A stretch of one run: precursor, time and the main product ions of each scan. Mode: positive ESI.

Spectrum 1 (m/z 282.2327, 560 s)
106.087:3 134.115:38 135.118:3 210.143:7 211.148:11 282.231:100

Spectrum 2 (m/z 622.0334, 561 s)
219.186:3 269.947:3 287.955:3 289.961:2 290.941:2 291.945:2 292.928:2 329.962:3 331.964:4 333.956:2 351.973:3 373.971:2 393.972:6 413.981:4 415.974:4 455.984:5 475.992:7 477.990:6 511.356:2 540.005:17 558.015:7 622.028:100

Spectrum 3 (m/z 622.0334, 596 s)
267.949:2 289.949:2 290.940:2 309.955:2 331.961:4 351.964:3 353.966:2 393.973:5 413.980:3 455.992:3 475.995:6 477.992:9 540.005:19 541.004:3 558.013:5 622.028:100

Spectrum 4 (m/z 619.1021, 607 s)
223.076:10 329.967:9 351.969:10 393.976:27 413.976:11 455.991:16 457.984:8 475.997:19 477.989:18 540.007:58 558.021:23 619.097:100

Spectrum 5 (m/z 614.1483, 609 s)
167.074:6 207.048:7 223.075:42 224.078:7 225.056:33 226.055:6 267.009:24 281.063:7 285.018:66 286.017:18 287.019:13 299.070:28 300.071:11 303.028:7 341.026:11 355.074:100 356.076:40 357.075:24 358.071:8 359.035:38 360.034:12 361.031:8

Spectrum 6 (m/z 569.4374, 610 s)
157.117:19 219.188:18 220.190:5 251.152:15 307.213:18 308.217:5 363.274:100 364.281:17 445.197:5 513.371:7 514.374:6 543.270:5 567.368:19 569.433:49

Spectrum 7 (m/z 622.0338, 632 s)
124.107:2 165.129:4 166.115:4 245.948:2 289.955:2 331.961:4 351.965:3 373.966:4 393.974:5 413.979:5 415.979:3 455.994:4 457.983:2 475.997:3 477.993:7 540.006:19 541.001:2 558.019:6 622.029:100

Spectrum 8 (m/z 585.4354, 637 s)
163.127:6 173.113:2 203.156:5 219.186:49 220.190:8 233.166:3 234.112:2 249.140:12 250.144:3 267.150:6 268.150:2 293.203:3 305.198:27 306.199:4 307.206:3 323.206:8 379.274:4 455.296:3 456.307:2 511.358:3 529.366:3 585.431:100

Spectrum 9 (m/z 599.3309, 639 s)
381.287:8 599.324:100

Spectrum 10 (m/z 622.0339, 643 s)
289.949:3 331.965:4 351.966:2 393.971:5 413.981:3 415.970:3 449.221:3 455.989:4 465.208:2 475.998:4 477.988:8 505.287:3 540.004:20 541.009:3 558.018:10 579.354:2 622.029:100

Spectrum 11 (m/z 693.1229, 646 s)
105.092:4 120.102:5 132.099:3 188.159:26 189.161:4 234.163:100 235.164:17 236.171:3 693.114:2

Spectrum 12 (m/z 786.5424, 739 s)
122.116:2 123.112:25 124.107:100 125.104:9 383.146:3 439.205:11 440.202:4 495.268:29 496.271:10 497.277:4 551.329:30 552.332:14 553.331:2 607.392:21 608.396:13 663.458:8 664.453:4

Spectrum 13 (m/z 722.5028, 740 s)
383.146:14 439.207:37 440.209:13 495.267:81 496.268:27 497.270:5 551.329:100 552.335:30 553.336:7 607.395:57 608.397:22 663.453:14 664.457:5 685.436:55 686.436:5

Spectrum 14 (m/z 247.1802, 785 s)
107.080:7 124.106:100 125.110:8 148.105:39 149.108:3 165.131:15 189.127:5

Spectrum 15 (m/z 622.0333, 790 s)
373.967:5 393.977:4 455.995:4 477.989:8 540.008:20 541.019:4 558.013:6 622.030:100

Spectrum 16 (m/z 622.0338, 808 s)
126.008:1 245.946:1 269.947:2 287.961:2 289.956:2 292.931:1 311.957:2 329.969:1 331.965:3 351.965:2 393.973:6 411.984:1 413.981:4 415.979:3 455.989:3 457.989:1 475.996:4 477.990:7 540.007:19 541.005:2 558.016:6 622.030:100

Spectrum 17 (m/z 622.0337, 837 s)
245.951:1 247.945:1 269.948:2 274.941:1 287.958:2 289.955:2 290.939:1 311.957:2 329.967:1 331.961:3 351.967:2 393.973:6 395.975:1 413.980:3 415.981:2 455.992:4 475.998:4 477.992:7 540.007:18 541.008:2 558.016:5 622.029:100

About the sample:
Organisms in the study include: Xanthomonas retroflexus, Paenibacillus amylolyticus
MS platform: microTOF LC
Preparation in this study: Agar plugs extracted with methanol, butanol and ethyl acetate, pooled, dried and redissolved in 20% methanol. Kinetex C18 column, water/acetonitrile with formic acid gradient, micrOTOF-Q II, positive ESI, data-dependent MS/MS.
Extract: pooled methanol, butanol and ethyl acetate
Time: 24 h
Medium: 50% tryptic soy agar
Title: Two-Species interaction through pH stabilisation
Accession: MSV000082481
